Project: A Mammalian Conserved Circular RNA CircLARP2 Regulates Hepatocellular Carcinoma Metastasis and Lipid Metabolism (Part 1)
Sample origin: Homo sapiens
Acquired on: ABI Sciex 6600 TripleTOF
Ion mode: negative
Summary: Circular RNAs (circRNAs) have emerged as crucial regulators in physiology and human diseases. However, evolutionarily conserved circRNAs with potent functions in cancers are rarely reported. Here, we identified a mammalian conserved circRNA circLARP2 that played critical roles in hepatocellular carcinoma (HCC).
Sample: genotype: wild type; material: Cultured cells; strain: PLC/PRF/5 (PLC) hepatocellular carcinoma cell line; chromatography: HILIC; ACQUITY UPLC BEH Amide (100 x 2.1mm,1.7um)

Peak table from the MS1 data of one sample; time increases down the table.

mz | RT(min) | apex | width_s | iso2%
535.124 | 7.49 | 1.5e3 | 4 | -
499.100 | 7.49 | 1.4e3 | 3 | -
667.078 | 7.49 | 1.4e3 | 3 | -
331.078 | 7.49 | 1.2e3 | 5 | -
422.130 | 7.49 | 1.1e3 | 5 | -
138.019 | 7.49 | 1.1e3 | 7 | -
165.067 | 7.49 | 1.1e3 | 3 | -
138.978 | 7.49 | 1.0e3 | 4 | -
611.219 | 7.49 | 9.8e2 | 3 | -
245.032 | 7.49 | 9.0e2 | 3 | -
210.908 | 7.49 | 8.8e2 | 5 | -
581.179 | 7.50 | 4.9e3 | 3 | -
410.068 | 7.50 | 4.2e3 | 3 | -
520.102 | 7.50 | 3.8e3 | 3 | -
227.066 | 7.50 | 3.3e3 | 5 | -
569.148 | 7.50 | 3.0e3 | 3 | -
589.170 | 7.50 | 1.0e3 | 3 | -
652.108 | 7.50 | 1.0e3 | 4 | -
508.103 | 7.50 | 1.0e3 | 4 | -
914.395 | 7.50 | 9.0e2 | 5 | -
183.076 | 7.51 | 3.0e3 | 3 | -
343.019 | 7.51 | 2.6e3 | 5 | -
273.037 | 7.51 | 9.8e2 | 3 | -
564.034 | 7.51 | 9.7e2 | 3 | -
253.047 | 7.51 | 8.6e2 | 4 | -
141.019 | 7.52 | 2.4e3 | 10 | -
485.077 | 7.52 | 2.0e3 | 5 | -
940.093 | 7.53 | 6.5e3 | 3 | -
452.036 | 7.53 | 5.0e3 | 4 | -
583.049 | 7.53 | 9.8e2 | 3 | -
499.018 | 7.54 | 5.2e3 | 6 | -
766.111 | 7.54 | 9.8e2 | 3 | -
730.104 | 7.54 | 9.2e2 | 4 | -
707.017 | 7.54 | 9.2e2 | 10 | -
1132.100 | 7.56 | 6.5e3 | 4 | -
1153.091 | 7.56 | 6.0e3 | 4 | -
669.026 | 7.56 | 4.6e3 | 7 | -
645.019 | 7.56 | 3.4e3 | 4 | -
464.948 | 7.56 | 3.2e3 | 3 | -
401.729 | 7.56 | 3.1e3 | 6 | -
644.019 | 7.56 | 1.9e3 | 3 | -
971.050 | 7.56 | 1.9e3 | 3 | -
630.055 | 7.56 | 1.4e3 | 6 | -
384.988 | 7.57 | 5.2e3 | 3 | -
889.148 | 7.57 | 3.2e3 | 4 | -
991.038 | 7.57 | 2.9e3 | 5 | -
697.085 | 7.57 | 2.8e3 | 4 | -
814.984 | 7.57 | 2.1e3 | 4 | -
522.043 | 7.57 | 1.9e3 | 6 | -
1013.010 | 7.57 | 1.7e3 | 6 | -
591.022 | 7.57 | 1.7e3 | 6 | -
586.069 | 7.57 | 1.4e3 | 4 | -
572.040 | 7.57 | 1.4e3 | 4 | -
711.026 | 7.57 | 1.4e3 | 4 | -
770.091 | 7.57 | 1.0e3 | 7 | -
1191.004 | 7.57 | 1.0e3 | 6 | -
912.104 | 7.57 | 1.0e3 | 6 | -
768.132 | 7.58 | 3.8e3 | 6 | -
282.028 | 7.58 | 1.8e3 | 5 | -
889.090 | 7.58 | 1.5e3 | 8 | -
420.007 | 7.58 | 1.2e3 | 5 | -
699.015 | 7.58 | 1.2e3 | 4 | -
668.027 | 7.59 | 3.4e3 | 4 | -
1175.076 | 7.59 | 2.2e3 | 6 | -
625.009 | 7.59 | 1.8e3 | 6 | -
667.004 | 7.59 | 1.4e3 | 5 | -
888.082 | 7.59 | 1.1e3 | 6 | -
384.980 | 7.60 | 3.3e3 | 4 | -
623.066 | 7.60 | 1.8e3 | 4 | -
1198.070 | 7.60 | 1.1e3 | 4 | -
991.008 | 7.60 | 1.1e3 | 3 | -
275.123 | 7.61 | 3.0e3 | 7 | -
581.036 | 7.61 | 2.6e3 | 4 | -
264.932 | 7.61 | 1.2e3 | 3 | -
304.081 | 7.62 | 3.8e3 | 4 | -
210.027 | 7.62 | 3.2e3 | 6 | -
911.063 | 7.62 | 2.3e3 | 4 | -
420.993 | 7.62 | 1.9e3 | 7 | -
769.121 | 7.62 | 1.7e3 | 9 | -
671.012 | 7.62 | 1.1e3 | 4 | -
604.142 | 7.63 | 4.3e3 | 3 | -
485.077 | 7.63 | 3.3e3 | 5 | -
553.045 | 7.63 | 1.8e3 | 10 | -
475.097 | 7.63 | 1.6e3 | 5 | -
573.043 | 7.63 | 1.4e3 | 2 | -
486.071 | 7.63 | 9.6e2 | 3 | -
322.040 | 7.63 | 9.6e2 | 5 | -
171.137 | 7.63 | 9.6e2 | 3 | -
401.010 | 7.64 | 6.1e3 | 10 | -
380.018 | 7.64 | 5.0e3 | 10 | -
485.085 | 7.64 | 4.3e3 | 5 | -
684.055 | 7.64 | 3.0e3 | 10 | -
426.017 | 7.64 | 2.0e3 | 8 | -
282.942 | 7.64 | 1.7e3 | 10 | -
333.060 | 7.64 | 1.4e3 | 13 | -
662.075 | 7.64 | 1.3e3 | 8 | -
146.044 | 7.64 | 1.2e3 | 4 | -
212.961 | 7.64 | 1.1e3 | 10 | -
561.023 | 7.64 | 9.9e2 | 3 | -
628.059 | 7.64 | 8.9e2 | 11 | -
401.017 | 7.65 | 5.1e3 | 7 | -
472.066 | 7.65 | 4.2e3 | 7 | -
670.093 | 7.65 | 2.6e3 | 5 | -
566.122 | 7.65 | 2.3e3 | 5 | -
412.043 | 7.65 | 2.0e3 | 9 | -
495.040 | 7.65 | 1.8e3 | 6 | -
183.038 | 7.65 | 1.7e3 | 7 | -
553.057 | 7.65 | 1.7e3 | 4 | -
415.046 | 7.65 | 1.2e3 | 7 | -
212.965 | 7.65 | 8.8e2 | 6 | -
835.285 | 7.66 | 4.9e3 | 5 | -
462.099 | 7.66 | 3.6e3 | 6 | -
402.079 | 7.66 | 2.9e3 | 5 | -
115.003 | 7.66 | 1.7e3 | 36 | -
458.031 | 7.66 | 1.3e3 | 3 | -
396.053 | 7.66 | 1.2e3 | 3 | -
236.025 | 7.66 | 9.9e2 | 5 | -
328.080 | 7.66 | 9.5e2 | 3 | -
549.121 | 7.66 | 8.7e2 | 5 | -
313.044 | 7.67 | 4.8e3 | 11 | -
272.059 | 7.67 | 3.5e3 | 4 | -
424.046 | 7.67 | 3.4e3 | 15 | -
188.960 | 7.67 | 2.1e3 | 12 | -
432.090 | 7.67 | 1.6e3 | 7 | -
195.050 | 7.67 | 1.5e3 | 8 | -
132.030 | 7.67 | 1.1e3 | 6 | -
291.080 | 7.67 | 8.7e2 | 5 | -
509.102 | 7.67 | 8.7e2 | 11 | -
406.028 | 7.67 | 8.5e2 | 5 | -
503.128 | 7.69 | 6.3e3 | 9 | 9
647.108 | 7.69 | 5.2e3 | 6 | 9
296.037 | 7.69 | 4.0e3 | 13 | -
809.156 | 7.69 | 2.6e3 | 6 | -
290.075 | 7.69 | 1.6e3 | 5 | -
481.071 | 7.69 | 1.6e3 | 12 | -
516.206 | 7.69 | 1.4e3 | 3 | -
241.047 | 7.69 | 1.1e3 | 12 | -
646.064 | 7.69 | 1.0e3 | 10 | -
632.076 | 7.69 | 9.9e2 | 7 | -
273.038 | 7.69 | 9.8e2 | 10 | -
299.112 | 7.69 | 9.7e2 | 8 | -
541.058 | 7.69 | 9.5e2 | 7 | -
524.112 | 7.70 | 5.4e3 | 4 | 64
536.067 | 7.70 | 2.3e3 | 3 | -
183.041 | 7.70 | 1.9e3 | 11 | -
404.020 | 7.70 | 1.6e3 | 8 | -
178.885 | 7.70 | 1.1e3 | 22 | -
483.081 | 7.70 | 1.1e3 | 4 | -
138.019 | 7.70 | 9.6e2 | 21 | -
190.017 | 7.70 | 8.9e2 | 14 | -
247.039 | 7.71 | 4.6e3 | 14 | -
469.053 | 7.71 | 4.5e3 | 3 | -
472.057 | 7.71 | 3.5e3 | 11 | -
417.010 | 7.71 | 3.4e3 | 6 | -
544.083 | 7.71 | 2.8e3 | 10 | -
609.088 | 7.71 | 2.8e3 | 16 | -
939.111 | 7.71 | 2.0e3 | 4 | -
614.102 | 7.71 | 1.7e3 | 8 | -
398.019 | 7.71 | 1.2e3 | 8 | -
483.086 | 7.71 | 1.2e3 | 7 | -
440.035 | 7.71 | 9.5e2 | 11 | -
530.067 | 7.72 | 3.5e3 | 12 | -
497.099 | 7.72 | 3.1e3 | 6 | -
661.074 | 7.72 | 3.0e3 | 10 | -
564.216 | 7.72 | 2.5e3 | 3 | -
390.114 | 7.72 | 2.3e3 | 3 | -
408.128 | 7.72 | 1.1e3 | 5 | -
599.271 | 7.72 | 1.0e3 | 3 | -
652.080 | 7.73 | 5.9e3 | 6 | 9
1199.546 | 7.73 | 4.2e3 | 3 | -
198.999 | 7.73 | 3.4e3 | 7 | -
399.973 | 7.73 | 3.3e3 | 14 | -
282.037 | 7.73 | 2.5e3 | 6 | -
623.087 | 7.73 | 2.3e3 | 8 | -
572.114 | 7.73 | 2.0e3 | 6 | -
331.041 | 7.73 | 1.9e3 | 8 | -
456.003 | 7.73 | 1.2e3 | 5 | -
674.068 | 7.73 | 9.2e2 | 7 | -
629.135 | 7.74 | 5.1e3 | 5 | -
199.002 | 7.74 | 3.9e3 | 11 | -
732.043 | 7.74 | 3.3e3 | 5 | -
365.520 | 7.74 | 1.4e3 | 3 | -
550.197 | 7.74 | 1.3e3 | 3 | -
514.073 | 7.74 | 1.0e3 | 5 | -
562.047 | 7.76 | 6.2e3 | 7 | -
580.059 | 7.76 | 4.5e3 | 5 | -
236.988 | 7.76 | 1.5e3 | 9 | -
342.004 | 7.76 | 1.3e3 | 11 | -
432.086 | 7.76 | 1.2e3 | 6 | -
297.037 | 7.76 | 1.0e3 | 11 | -
489.055 | 7.77 | 5.4e3 | 4 | -
470.047 | 7.77 | 4.4e3 | 6 | -
305.046 | 7.77 | 3.5e3 | 8 | -
371.030 | 7.77 | 1.9e3 | 13 | -
346.121 | 7.77 | 1.6e3 | 5 | -
297.042 | 7.77 | 1.3e3 | 9 | -
248.974 | 7.77 | 1.2e3 | 14 | -
493.026 | 7.77 | 1.1e3 | 10 | -
112.040 | 7.77 | 1.1e3 | 16 | -
178.882 | 7.77 | 1.1e3 | 8 | -
509.095 | 7.77 | 1.0e3 | 6 | -
980.123 | 7.77 | 8.9e2 | 3 | -
293.043 | 7.78 | 5.5e3 | 5 | -
272.001 | 7.78 | 4.4e3 | 9 | -
582.059 | 7.78 | 1.4e3 | 6 | -
248.969 | 7.78 | 1.1e3 | 6 | -
750.207 | 7.78 | 1.0e3 | 5 | -
239.014 | 7.78 | 1.0e3 | 8 | -
940.099 | 7.78 | 9.5e2 | 3 | -
228.958 | 7.78 | 8.9e2 | 11 | -
204.033 | 7.79 | 1.8e3 | 20 | -
248.024 | 7.79 | 1.3e3 | 8 | -
321.035 | 7.79 | 1.0e3 | 5 | -
463.167 | 7.80 | 4.2e3 | 4 | -
583.060 | 7.80 | 3.8e3 | 6 | -
254.992 | 7.80 | 1.5e3 | 5 | -
417.015 | 7.80 | 1.0e3 | 8 | -
384.984 | 7.81 | 4.1e3 | 6 | -
519.050 | 7.81 | 3.7e3 | 7 | -
448.004 | 7.81 | 1.6e3 | 13 | -
396.055 | 7.81 | 8.8e2 | 4 | -
438.020 | 7.83 | 5.2e3 | 4 | -
406.047 | 7.83 | 3.5e3 | 6 | -
336.997 | 7.83 | 3.0e3 | 9 | -
146.046 | 7.83 | 2.9e3 | 4 | -
431.140 | 7.83 | 2.5e3 | 4 | -
205.035 | 7.83 | 2.5e3 | 13 | -
196.012 | 7.83 | 2.2e3 | 6 | -
429.019 | 7.83 | 2.0e3 | 9 | -
257.078 | 7.83 | 2.0e3 | 4 | -
568.065 | 7.83 | 1.7e3 | 10 | -
549.079 | 7.83 | 1.5e3 | 4 | -
128.035 | 7.83 | 1.5e3 | 9 | -
300.980 | 7.83 | 1.4e3 | 7 | -
623.041 | 7.83 | 1.1e3 | 4 | -
535.121 | 7.83 | 9.6e2 | 4 | -
541.042 | 7.83 | 9.1e2 | 4 | -
166.976 | 7.84 | 5.6e3 | 6 | -
243.062 | 7.84 | 3.3e3 | 4 | -
581.044 | 7.84 | 3.2e3 | 17 | -
338.989 | 7.84 | 1.7e3 | 10 | -
332.017 | 7.84 | 1.5e3 | 4 | -
298.031 | 7.84 | 1.3e3 | 16 | -
136.963 | 7.84 | 1.1e3 | 7 | -
503.999 | 7.84 | 1.0e3 | 9 | -
491.014 | 7.84 | 1.0e3 | 6 | -
513.098 | 7.85 | 3.0e3 | 4 | -
468.026 | 7.85 | 2.4e3 | 6 | -
487.990 | 7.85 | 1.8e3 | 4 | -
376.138 | 7.85 | 1.8e3 | 4 | -
522.045 | 7.85 | 1.7e3 | 3 | -
468.084 | 7.85 | 1.5e3 | 4 | -
358.947 | 7.85 | 1.2e3 | 6 | -
224.978 | 7.85 | 9.0e2 | 4 | -
401.015 | 7.86 | 5.2e3 | 9 | -
196.975 | 7.86 | 3.3e3 | 4 | -
132.030 | 7.86 | 1.5e3 | 9 | -
373.044 | 7.86 | 1.2e3 | 6 | -
331.018 | 7.86 | 1.1e3 | 7 | -
398.013 | 7.86 | 1.0e3 | 6 | -
676.960 | 7.86 | 9.2e2 | 5 | -
306.076 | 7.86 | 9.0e2 | 9 | -
604.923 | 7.88 | 6.0e3 | 5 | -
615.004 | 7.88 | 5.0e3 | 5 | -
458.950 | 7.88 | 4.8e3 | 4 | -
332.924 | 7.88 | 4.4e3 | 6 | -
338.065 | 7.88 | 4.3e3 | 4 | -
370.932 | 7.88 | 3.1e3 | 5 | -
593.023 | 7.88 | 2.3e3 | 4 | -
272.955 | 7.88 | 1.7e3 | 6 | -
504.081 | 7.88 | 1.4e3 | 4 | -
415.003 | 7.88 | 1.4e3 | 6 | -
563.974 | 7.88 | 1.2e3 | 4 | -
717.998 | 7.88 | 1.1e3 | 4 | -
312.949 | 7.89 | 4.0e3 | 6 | -
774.076 | 7.89 | 3.8e3 | 4 | -
626.906 | 7.89 | 3.3e3 | 6 | -
154.975 | 7.89 | 3.1e3 | 7 | -
446.949 | 7.89 | 2.6e3 | 4 | -
476.959 | 7.89 | 2.0e3 | 8 | -
185.057 | 7.89 | 1.5e3 | 4 | -
388.938 | 7.89 | 1.4e3 | 10 | -
230.047 | 7.89 | 1.3e3 | 3 | -
390.894 | 7.89 | 1.3e3 | 3 | -
940.864 | 7.89 | 1.0e3 | 4 | -
614.016 | 7.89 | 9.6e2 | 7 | -
328.920 | 7.89 | 9.2e2 | 6 | -
620.899 | 7.89 | 8.6e2 | 4 | -
317.031 | 7.90 | 5.0e3 | 4 | -
362.049 | 7.90 | 3.5e3 | 10 | -
211.001 | 7.90 | 3.1e3 | 8 | -
428.027 | 7.90 | 2.1e3 | 12 | -
622.058 | 7.90 | 1.8e3 | 4 | -
522.038 | 7.90 | 1.1e3 | 7 | -
956.093 | 7.90 | 1.0e3 | 3 | -
192.992 | 7.90 | 8.6e2 | 6 | -
289.034 | 7.91 | 4.6e3 | 10 | -
359.030 | 7.91 | 3.7e3 | 6 | -
515.011 | 7.91 | 1.7e3 | 5 | -
499.017 | 7.91 | 1.7e3 | 4 | -
716.949 | 7.91 | 1.3e3 | 6 | -
147.028 | 7.91 | 1.1e3 | 8 | -
305.016 | 7.91 | 1.1e3 | 4 | -
618.038 | 7.91 | 1.0e3 | 5 | -
61.018 | 7.92 | 3.2e3 | 30 | -
168.043 | 7.92 | 1.2e3 | 12 | -
338.980 | 7.92 | 1.2e3 | 2 | -
505.980 | 7.92 | 1.2e3 | 5 | -
217.003 | 7.93 | 2.5e3 | 35 | -
347.054 | 7.93 | 1.4e3 | 6 | -
605.062 | 7.93 | 1.3e3 | 6 | -
459.028 | 7.93 | 1.3e3 | 3 | -
293.997 | 7.93 | 1.2e3 | 5 | -
389.126 | 7.93 | 1.2e3 | 4 | -
830.031 | 7.93 | 1.0e3 | 4 | -
549.049 | 7.93 | 9.3e2 | 3 | -
828.983 | 7.93 | 8.8e2 | 5 | -
384.981 | 7.94 | 4.7e3 | 7 | -
424.971 | 7.94 | 3.6e3 | 6 | -
535.032 | 7.94 | 2.6e3 | 8 | -
694.973 | 7.94 | 2.4e3 | 4 | -
272.003 | 7.94 | 2.3e3 | 5 | -
171.140 | 7.94 | 1.3e3 | 24 | -
195.047 | 7.94 | 1.2e3 | 5 | -
424.979 | 7.95 | 3.6e3 | 6 | -
247.041 | 7.95 | 3.1e3 | 6 | -
806.997 | 7.95 | 1.9e3 | 10 | -
348.103 | 7.95 | 1.4e3 | 4 | -
143.106 | 7.95 | 1.0e3 | 7 | -
604.178 | 7.95 | 9.5e2 | 12 | -
296.037 | 7.96 | 1.7e3 | 3 | -
692.171 | 7.96 | 1.1e3 | 3 | -
261.028 | 7.96 | 8.7e2 | 4 | -
401.010 | 7.97 | 3.6e3 | 5 | -
444.953 | 7.97 | 2.2e3 | 3 | -
390.050 | 7.97 | 2.1e3 | 5 | -
866.122 | 7.97 | 2.0e3 | 3 | -
294.001 | 7.97 | 1.7e3 | 3 | -
418.989 | 7.97 | 1.3e3 | 5 | -
477.056 | 7.97 | 1.3e3 | 3 | -
486.043 | 7.97 | 1.2e3 | 10 | -
193.028 | 7.97 | 1.1e3 | 10 | -
308.976 | 7.98 | 3.1e3 | 10 | -
332.022 | 7.98 | 1.6e3 | 10 | -
556.001 | 7.98 | 1.6e3 | 4 | -
581.096 | 7.98 | 1.2e3 | 5 | -
173.104 | 7.98 | 1.0e3 | 4 | -
604.162 | 7.98 | 9.2e2 | 10 | -
147.031 | 7.99 | 1.8e3 | 7 | -
650.064 | 7.99 | 1.5e3 | 2 | -
574.998 | 7.99 | 1.4e3 | 4 | -
239.018 | 7.99 | 1.4e3 | 9 | -
546.997 | 7.99 | 1.3e3 | 4 | -
544.937 | 7.99 | 9.9e2 | 5 | -
634.067 | 8.00 | 5.0e3 | 5 | -
319.043 | 8.00 | 3.6e3 | 2 | -
221.060 | 8.00 | 3.6e3 | 17 | -
301.051 | 8.00 | 2.0e3 | 6 | -
308.982 | 8.00 | 2.0e3 | 15 | -
519.056 | 8.00 | 1.0e3 | 4 | -
184.036 | 8.00 | 9.0e2 | 7 | -
174.946 | 8.01 | 1.6e3 | 5 | -
542.930 | 8.01 | 1.5e3 | 5 | -
621.055 | 8.02 | 2.2e3 | 4 | -
374.959 | 8.02 | 1.1e3 | 13 | -
394.969 | 8.03 | 4.9e3 | 6 | -
601.012 | 8.03 | 4.7e3 | 3 | -
533.023 | 8.03 | 3.9e3 | 8 | -
605.026 | 8.03 | 1.3e3 | 5 | -
622.557 | 8.03 | 1.3e3 | 6 | -
205.031 | 8.03 | 9.7e2 | 7 | -
217.008 | 8.04 | 3.8e3 | 8 | -
394.981 | 8.04 | 3.8e3 | 5 | -
94.982 | 8.04 | 2.0e3 | 4 | -
527.964 | 8.04 | 1.3e3 | 3 | -
389.110 | 8.04 | 9.1e2 | 5 | -
401.734 | 8.05 | 2.5e3 | 10 | -
363.036 | 8.05 | 2.3e3 | 7 | -
732.048 | 8.05 | 1.9e3 | 4 | -
587.009 | 8.05 | 1.6e3 | 5 | -
621.045 | 8.05 | 1.6e3 | 3 | -
618.035 | 8.05 | 1.5e3 | 9 | -
351.099 | 8.05 | 1.2e3 | 8 | -
239.012 | 8.05 | 1.1e3 | 5 | -
588.061 | 8.05 | 1.1e3 | 7 | -
166.979 | 8.05 | 9.1e2 | 11 | -
327.051 | 8.07 | 5.5e3 | 3 | -
128.035 | 8.07 | 2.0e3 | 5 | -
447.062 | 8.07 | 2.0e3 | 7 | -
588.080 | 8.07 | 1.4e3 | 4 | -
944.132 | 8.07 | 1.1e3 | 3 | -
426.085 | 8.08 | 5.8e3 | 5 | -
942.136 | 8.08 | 3.0e3 | 3 | -
273.001 | 8.08 | 2.1e3 | 6 | -
610.105 | 8.08 | 2.0e3 | 3 | -
363.033 | 8.08 | 1.6e3 | 8 | -
409.107 | 8.08 | 1.1e3 | 3 | -
535.028 | 8.08 | 9.5e2 | 9 | -
608.081 | 8.09 | 6.8e3 | 18 | -
243.026 | 8.09 | 4.6e3 | 8 | -
